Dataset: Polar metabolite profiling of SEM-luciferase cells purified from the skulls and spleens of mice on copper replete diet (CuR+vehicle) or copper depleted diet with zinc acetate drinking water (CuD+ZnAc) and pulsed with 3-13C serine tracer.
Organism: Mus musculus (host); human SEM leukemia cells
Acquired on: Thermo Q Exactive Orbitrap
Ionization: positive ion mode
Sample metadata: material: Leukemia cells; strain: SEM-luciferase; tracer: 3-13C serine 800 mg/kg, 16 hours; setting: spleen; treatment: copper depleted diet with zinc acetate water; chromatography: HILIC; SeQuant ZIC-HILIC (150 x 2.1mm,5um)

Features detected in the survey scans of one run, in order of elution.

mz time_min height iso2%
301.129 15.10 5.9e4 -
281.165 15.12 5.5e4 -
178.086 15.12 5.3e4 -
141.090 15.12 5.2e4 -
245.216 15.14 5.7e4 -
74.094 15.14 5.7e4 -
70.065 15.14 5.4e4 -
144.101 15.16 6.6e4 -
186.943 15.16 5.7e4 -
180.894 15.18 6.6e4 -
216.120 15.18 5.6e4 -
226.068 15.18 5.5e4 -
344.300 15.18 4.8e4 -
288.244 15.20 4.7e4 -
160.060 15.22 5.8e4 -
181.060 15.24 4.6e4 -
224.161 15.26 6.5e4 -
162.054 15.26 4.7e4 -
256.257 15.28 5.9e4 -
429.976 15.30 1.3e5 -
143.081 15.30 6.8e4 -
240.118 15.30 6.2e4 -
242.134 15.30 5.7e4 -
268.147 15.30 5.5e4 -
195.137 15.30 5.2e4 -
119.085 15.32 2.2e5 -
243.201 15.32 8.9e4 -
280.181 15.32 6.5e4 -
554.872 15.32 6.4e4 -
432.363 15.34 1.4e5 -
282.270 15.34 7.0e4 -
123.057 15.34 6.1e4 -
434.931 15.36 8.5e4 -
225.193 15.36 6.9e4 -
89.079 15.36 5.8e4 -
164.070 15.36 5.6e4 -
115.086 15.36 5.5e4 -
415.189 15.37 4.9e4 -
163.147 15.39 7.4e4 -
307.256 15.39 6.0e4 -
